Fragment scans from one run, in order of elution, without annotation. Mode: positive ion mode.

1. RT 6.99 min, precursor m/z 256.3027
mz=239.1992 abundance=9
mz=238.2065 abundance=100
mz=224.0665 abundance=5
mz=220.2425 abundance=5
mz=212.1573 abundance=5
mz=198.2289 abundance=12
mz=156.0501 abundance=30
mz=154.0882 abundance=5
mz=143.0937 abundance=98
mz=125.0874 abundance=6

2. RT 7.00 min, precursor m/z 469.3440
mz=452.3498 abundance=26
mz=451.7392 abundance=4
mz=450.9832 abundance=6
mz=433.4072 abundance=7
mz=411.8682 abundance=5
mz=411.1711 abundance=100
mz=409.7216 abundance=7
mz=368.7029 abundance=5
mz=309.7107 abundance=5
mz=117.0800 abundance=16

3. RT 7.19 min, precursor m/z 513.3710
mz=496.5234 abundance=5
mz=495.5410 abundance=14
mz=455.1715 abundance=87
mz=453.4349 abundance=8
mz=375.2275 abundance=100

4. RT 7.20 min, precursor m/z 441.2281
mz=432.2149 abundance=23
mz=423.3111 abundance=15
mz=335.3251 abundance=5
mz=315.1537 abundance=100
mz=291.2337 abundance=4
mz=133.0907 abundance=6

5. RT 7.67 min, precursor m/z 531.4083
mz=186.0787 abundance=27
mz=185.0779 abundance=39
mz=184.0743 abundance=100
mz=104.1075 abundance=4

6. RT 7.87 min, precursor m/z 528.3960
mz=511.3947 abundance=15
mz=184.0746 abundance=100
mz=104.1076 abundance=53

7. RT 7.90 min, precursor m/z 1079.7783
mz=551.3845 abundance=46
mz=492.3106 abundance=100
mz=104.1076 abundance=65

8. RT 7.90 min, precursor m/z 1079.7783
mz=632.4260 abundance=6
mz=551.8768 abundance=92
mz=551.2392 abundance=100
mz=543.3737 abundance=6
mz=492.2675 abundance=27

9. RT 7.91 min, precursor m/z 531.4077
mz=531.4089 abundance=10
mz=512.3948 abundance=10
mz=186.0788 abundance=9
mz=185.0779 abundance=29
mz=184.0744 abundance=100
mz=105.1108 abundance=12
mz=104.1075 abundance=45

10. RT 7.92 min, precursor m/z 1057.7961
mz=529.4020 abundance=100
mz=511.3914 abundance=15
mz=184.0743 abundance=82
mz=104.1075 abundance=58

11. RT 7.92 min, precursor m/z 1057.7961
mz=632.3894 abundance=25
mz=543.3627 abundance=7
mz=529.6623 abundance=100
mz=528.6078 abundance=6
mz=511.4043 abundance=17

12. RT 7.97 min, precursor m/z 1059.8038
mz=531.4083 abundance=41
mz=530.4054 abundance=67
mz=529.4023 abundance=42
mz=513.3975 abundance=7
mz=512.3954 abundance=10
mz=511.3923 abundance=7
mz=185.0781 abundance=16
mz=184.0743 abundance=100
mz=105.1108 abundance=12
mz=104.1076 abundance=78

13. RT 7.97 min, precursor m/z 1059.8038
mz=634.5200 abundance=23
mz=633.5090 abundance=27
mz=632.4866 abundance=14
mz=551.4191 abundance=9
mz=544.5287 abundance=9
mz=531.4486 abundance=76
mz=530.4396 abundance=100
mz=529.4292 abundance=70
mz=512.4521 abundance=16
mz=511.4186 abundance=12

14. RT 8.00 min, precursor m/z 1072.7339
mz=551.3845 abundance=32
mz=544.3405 abundance=29
mz=492.3104 abundance=69
mz=485.2666 abundance=73
mz=146.9831 abundance=5
mz=104.1076 abundance=100

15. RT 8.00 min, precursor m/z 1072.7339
mz=632.4442 abundance=5
mz=551.3197 abundance=100
mz=544.3137 abundance=94
mz=543.5319 abundance=9
mz=492.2874 abundance=17
mz=485.2360 abundance=21

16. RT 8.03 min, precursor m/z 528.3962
mz=511.4340 abundance=15
mz=510.3709 abundance=100
mz=509.5096 abundance=7
mz=184.0182 abundance=40

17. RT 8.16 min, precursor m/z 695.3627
mz=677.7173 abundance=53
mz=676.5917 abundance=73
mz=636.5633 abundance=29
mz=634.5930 abundance=28
mz=613.2837 abundance=83
mz=563.4854 abundance=29
mz=531.4160 abundance=53
mz=506.4639 abundance=29
mz=185.0567 abundance=33
mz=184.1246 abundance=100

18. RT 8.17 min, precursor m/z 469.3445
mz=469.3454 abundance=100
mz=413.0568 abundance=29
mz=348.3431 abundance=9
mz=346.3369 abundance=13
mz=315.3408 abundance=60
mz=272.2979 abundance=39
mz=254.2885 abundance=12
mz=239.0485 abundance=15
mz=227.0482 abundance=9
mz=155.0114 abundance=96

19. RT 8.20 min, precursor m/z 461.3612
mz=450.3332 abundance=13
mz=444.4227 abundance=20
mz=443.3538 abundance=100
mz=442.7147 abundance=31
mz=425.3504 abundance=9
mz=373.3850 abundance=11
mz=313.1598 abundance=9
mz=307.1232 abundance=10
mz=303.2193 abundance=16
mz=289.1271 abundance=14

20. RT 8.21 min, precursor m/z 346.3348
mz=328.3163 abundance=94
mz=298.3098 abundance=100
mz=272.2747 abundance=98
mz=163.0648 abundance=20
mz=149.0671 abundance=23
mz=135.0716 abundance=45
mz=121.9997 abundance=20
mz=121.0459 abundance=33
mz=109.1396 abundance=20
mz=95.0832 abundance=27

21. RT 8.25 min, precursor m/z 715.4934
mz=698.8535 abundance=23
mz=697.6883 abundance=100
mz=679.1250 abundance=27
mz=658.1946 abundance=21
mz=657.2568 abundance=22
mz=655.3919 abundance=44
mz=638.6088 abundance=25
mz=637.6125 abundance=20
mz=633.3431 abundance=15
mz=570.4247 abundance=17

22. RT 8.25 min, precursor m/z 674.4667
mz=657.4270 abundance=38
mz=656.7294 abundance=21
mz=639.5413 abundance=33
mz=601.3722 abundance=66
mz=600.6530 abundance=31
mz=599.8934 abundance=10
mz=583.4232 abundance=11
mz=545.1995 abundance=100
mz=531.3745 abundance=10
mz=527.3934 abundance=8

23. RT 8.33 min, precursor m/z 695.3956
mz=677.2056 abundance=95
mz=659.3532 abundance=40
mz=639.3838 abundance=100
mz=635.1699 abundance=34
mz=634.4401 abundance=35
mz=632.3013 abundance=45
mz=613.3843 abundance=78
mz=551.6201 abundance=51
mz=531.3339 abundance=39
mz=447.2879 abundance=39

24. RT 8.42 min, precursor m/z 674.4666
mz=657.5290 abundance=25
mz=656.5924 abundance=53
mz=615.3569 abundance=100
mz=614.2102 abundance=21
mz=600.7047 abundance=44
mz=593.0016 abundance=27
mz=589.1495 abundance=56
mz=588.3063 abundance=26
mz=545.4849 abundance=32
mz=531.2777 abundance=20

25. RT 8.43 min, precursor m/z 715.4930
mz=703.3760 abundance=45
mz=698.5176 abundance=48
mz=697.5554 abundance=100
mz=655.5546 abundance=43
mz=654.2097 abundance=41
mz=639.5515 abundance=45
mz=634.3510 abundance=37
mz=633.1962 abundance=46
mz=578.9180 abundance=41
mz=184.1622 abundance=59

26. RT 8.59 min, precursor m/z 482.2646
mz=482.2637 abundance=100
mz=439.2226 abundance=4
mz=421.2114 abundance=84
mz=184.0742 abundance=4
mz=167.9808 abundance=32
mz=104.1076 abundance=29

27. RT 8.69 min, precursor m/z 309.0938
mz=291.2867 abundance=91
mz=289.1170 abundance=100
mz=273.2815 abundance=23
mz=247.2632 abundance=33
mz=231.0358 abundance=31
mz=218.1945 abundance=65
mz=175.0925 abundance=35
mz=154.0415 abundance=22
mz=104.9799 abundance=28
mz=71.1005 abundance=23

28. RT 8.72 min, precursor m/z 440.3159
mz=422.3448 abundance=100
mz=421.5101 abundance=11
mz=397.2827 abundance=24

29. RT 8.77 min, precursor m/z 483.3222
mz=475.4878 abundance=15
mz=466.4165 abundance=100
mz=465.4362 abundance=54
mz=464.5618 abundance=14
mz=423.3462 abundance=25
mz=422.6559 abundance=19
mz=401.2587 abundance=20
mz=365.2724 abundance=12
mz=227.1898 abundance=54
mz=171.0443 abundance=14

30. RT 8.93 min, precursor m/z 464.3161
mz=464.3110 abundance=57
mz=446.3066 abundance=23
mz=390.2796 abundance=13
mz=338.9073 abundance=5
mz=310.3122 abundance=41
mz=292.3019 abundance=100
mz=171.1390 abundance=6

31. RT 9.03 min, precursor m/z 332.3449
mz=315.2154 abundance=47
mz=314.3887 abundance=100
mz=287.2767 abundance=17
mz=274.1255 abundance=10
mz=273.1789 abundance=15
mz=272.1277 abundance=13
mz=230.1608 abundance=15
mz=204.1858 abundance=8
mz=118.0925 abundance=12
mz=89.1064 abundance=13

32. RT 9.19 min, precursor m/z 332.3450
mz=315.3035 abundance=83
mz=287.3204 abundance=100
mz=284.3332 abundance=50
mz=271.2100 abundance=50
mz=250.0919 abundance=42
mz=247.1382 abundance=59
mz=216.1329 abundance=35
mz=107.1062 abundance=54
mz=106.0522 abundance=84
mz=91.0527 abundance=27

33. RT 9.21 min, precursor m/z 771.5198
mz=753.4420 abundance=29
mz=727.2952 abundance=11
mz=713.4987 abundance=41
mz=712.6079 abundance=11
mz=689.3609 abundance=48
mz=642.3645 abundance=27
mz=586.3818 abundance=19
mz=585.6804 abundance=10
mz=530.2604 abundance=100
mz=529.2716 abundance=65

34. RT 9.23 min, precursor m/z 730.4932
mz=713.5235 abundance=45
mz=712.2972 abundance=8
mz=657.2159 abundance=9
mz=639.4273 abundance=7
mz=601.0798 abundance=100
mz=599.6523 abundance=13
mz=583.2962 abundance=39
mz=545.0787 abundance=45
mz=527.3034 abundance=11
mz=379.2372 abundance=9

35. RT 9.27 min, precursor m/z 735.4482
mz=662.3137 abundance=9
mz=661.3884 abundance=40
mz=653.2113 abundance=7
mz=639.4567 abundance=16
mz=584.3167 abundance=6
mz=458.3307 abundance=5
mz=457.2145 abundance=100
mz=435.2463 abundance=6
mz=427.2861 abundance=10
mz=301.1380 abundance=18

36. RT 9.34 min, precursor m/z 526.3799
mz=509.3276 abundance=6
mz=508.3562 abundance=100
mz=507.3760 abundance=70
mz=506.4169 abundance=6
mz=185.0025 abundance=12
mz=184.0180 abundance=41

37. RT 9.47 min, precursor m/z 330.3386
mz=313.3020 abundance=83
mz=302.3361 abundance=24
mz=295.1774 abundance=20
mz=274.2222 abundance=6
mz=270.3101 abundance=4
mz=268.2807 abundance=100
mz=209.1084 abundance=14
mz=143.1303 abundance=7
mz=123.0253 abundance=6
mz=106.0748 abundance=51

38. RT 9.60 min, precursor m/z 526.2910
mz=526.2911 abundance=95
mz=483.2456 abundance=4
mz=465.2378 abundance=100
mz=167.9807 abundance=25

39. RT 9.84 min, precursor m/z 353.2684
mz=353.2680 abundance=100
mz=251.9219 abundance=1
mz=250.8849 abundance=1
mz=236.2111 abundance=1
mz=226.8628 abundance=1
mz=168.8393 abundance=1
mz=162.9434 abundance=1
mz=141.9691 abundance=1
mz=128.9538 abundance=1
mz=96.9833 abundance=1

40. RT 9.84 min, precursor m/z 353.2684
mz=335.3146 abundance=100
mz=290.7731 abundance=8
mz=253.1359 abundance=11
mz=243.2410 abundance=5
mz=237.1700 abundance=6
mz=235.1945 abundance=6
mz=177.1776 abundance=7
mz=151.1074 abundance=15
mz=137.1711 abundance=12
mz=95.0867 abundance=6

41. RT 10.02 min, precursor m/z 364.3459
mz=346.3790 abundance=60
mz=345.3933 abundance=17
mz=290.3140 abundance=67
mz=289.3145 abundance=6
mz=272.3018 abundance=100
mz=271.3352 abundance=24
mz=254.3053 abundance=22
mz=253.3119 abundance=8

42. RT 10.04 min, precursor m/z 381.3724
mz=322.6581 abundance=98
mz=311.8724 abundance=91
mz=164.9194 abundance=100
mz=145.0066 abundance=88
mz=112.8994 abundance=88
mz=95.0983 abundance=79

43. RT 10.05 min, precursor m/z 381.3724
mz=364.3352 abundance=100
mz=363.2939 abundance=33
mz=346.3384 abundance=17
mz=345.3577 abundance=10

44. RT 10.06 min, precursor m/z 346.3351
mz=328.3026 abundance=7
mz=290.2739 abundance=13
mz=272.2734 abundance=100
mz=271.3052 abundance=26
mz=254.2811 abundance=36
mz=253.3107 abundance=12
mz=135.0446 abundance=11
mz=121.0515 abundance=11
mz=97.0869 abundance=5
mz=95.0937 abundance=5

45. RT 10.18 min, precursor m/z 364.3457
mz=346.3304 abundance=75
mz=345.3405 abundance=11
mz=290.2902 abundance=72
mz=272.2811 abundance=100
mz=271.3202 abundance=23
mz=253.2443 abundance=7
mz=248.1684 abundance=4

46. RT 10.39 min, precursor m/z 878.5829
mz=843.5709 abundance=18
mz=787.5920 abundance=12
mz=749.3006 abundance=100
mz=748.5162 abundance=24
mz=731.4760 abundance=76
mz=693.1551 abundance=81
mz=691.4611 abundance=10
mz=675.4531 abundance=21
mz=637.3923 abundance=21
mz=527.3651 abundance=36

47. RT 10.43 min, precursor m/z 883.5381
mz=883.5508 abundance=100
mz=801.2321 abundance=1
mz=662.5141 abundance=2
mz=661.5047 abundance=5
mz=631.4430 abundance=1
mz=619.5346 abundance=1
mz=606.4094 abundance=3
mz=605.2812 abundance=12
mz=583.3542 abundance=1
mz=575.5043 abundance=1

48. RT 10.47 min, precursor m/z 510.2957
mz=510.2961 abundance=95
mz=467.2535 abundance=5
mz=449.2433 abundance=100
mz=167.9809 abundance=40
mz=104.1077 abundance=14

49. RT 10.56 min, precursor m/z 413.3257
mz=395.3307 abundance=57
mz=385.3990 abundance=20
mz=355.2473 abundance=8
mz=345.0983 abundance=10
mz=331.0124 abundance=15
mz=326.3683 abundance=15
mz=324.3654 abundance=100
mz=315.3370 abundance=8
mz=269.3111 abundance=11
mz=193.2238 abundance=8

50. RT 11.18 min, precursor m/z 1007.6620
mz=988.9351 abundance=27
mz=949.5198 abundance=30
mz=947.5966 abundance=37
mz=939.5677 abundance=59
mz=925.5105 abundance=100
mz=922.1812 abundance=43
mz=735.4280 abundance=25
mz=733.4678 abundance=26
mz=643.2874 abundance=60
mz=629.5510 abundance=29

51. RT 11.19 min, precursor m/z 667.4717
mz=649.5894 abundance=100
mz=609.2582 abundance=81
mz=607.3495 abundance=43
mz=585.3113 abundance=47
mz=529.4802 abundance=26
mz=527.2697 abundance=37
mz=360.3533 abundance=36
mz=338.2635 abundance=36
mz=273.8372 abundance=27
mz=184.1908 abundance=39

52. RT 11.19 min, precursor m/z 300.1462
mz=300.1465 abundance=100
mz=268.2635 abundance=2
mz=244.7782 abundance=1
mz=226.9769 abundance=1
mz=183.7974 abundance=1
mz=162.1613 abundance=1

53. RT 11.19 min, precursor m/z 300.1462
mz=283.3008 abundance=28
mz=282.2763 abundance=100
mz=264.3146 abundance=4
mz=258.1487 abundance=8
mz=207.1630 abundance=6
mz=152.9824 abundance=4
mz=137.0851 abundance=6

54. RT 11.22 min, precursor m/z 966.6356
mz=934.7505 abundance=34
mz=931.7234 abundance=73
mz=930.8179 abundance=30
mz=908.5773 abundance=42
mz=893.6732 abundance=28
mz=884.4911 abundance=63
mz=881.4752 abundance=100
mz=739.6134 abundance=29
mz=660.9396 abundance=33
mz=601.8890 abundance=31

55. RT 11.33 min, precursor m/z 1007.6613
mz=949.6678 abundance=72
mz=947.6537 abundance=68
mz=943.0306 abundance=40
mz=925.6437 abundance=100
mz=875.8192 abundance=53
mz=837.4650 abundance=69
mz=741.4741 abundance=42
mz=723.3912 abundance=48
mz=701.2660 abundance=72
mz=629.5754 abundance=44

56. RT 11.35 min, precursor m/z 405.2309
mz=390.2219 abundance=22
mz=387.3203 abundance=100
mz=375.4397 abundance=20
mz=333.2097 abundance=12
mz=323.0074 abundance=22
mz=290.2546 abundance=16
mz=273.3220 abundance=14
mz=247.1389 abundance=12
mz=223.0989 abundance=11
mz=212.9914 abundance=12

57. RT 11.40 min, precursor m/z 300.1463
mz=300.1461 abundance=100
mz=282.2800 abundance=1
mz=268.2657 abundance=2
mz=230.0699 abundance=1
mz=219.8915 abundance=1
mz=202.2333 abundance=1
mz=159.0262 abundance=1
mz=124.9485 abundance=1

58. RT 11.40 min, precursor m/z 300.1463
mz=284.1220 abundance=8
mz=283.2616 abundance=100
mz=272.2623 abundance=12
mz=269.3000 abundance=31
mz=268.2667 abundance=67
mz=256.7737 abundance=13
mz=216.2542 abundance=10
mz=203.1836 abundance=14
mz=199.0450 abundance=10
mz=137.8441 abundance=10

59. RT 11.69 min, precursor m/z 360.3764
mz=301.3221 abundance=63
mz=298.2599 abundance=40
mz=223.2350 abundance=39
mz=208.7939 abundance=89
mz=199.2234 abundance=72
mz=187.1910 abundance=100
mz=145.1793 abundance=45
mz=108.0953 abundance=97
mz=106.1137 abundance=74
mz=102.0849 abundance=46

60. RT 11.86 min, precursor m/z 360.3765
mz=342.2883 abundance=100
mz=319.8749 abundance=5
mz=300.3324 abundance=9
mz=286.2921 abundance=15
mz=279.0839 abundance=5
mz=277.9857 abundance=5
mz=275.0713 abundance=6
mz=268.2737 abundance=5
mz=252.1411 abundance=7
mz=106.0119 abundance=4

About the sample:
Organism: Homo sapiens
Instrument: LTQ Orbitrap Velos
Strain: HEK293T
Treatment: viral protein E plasmid
Time: 48 h
Material: cells
Study: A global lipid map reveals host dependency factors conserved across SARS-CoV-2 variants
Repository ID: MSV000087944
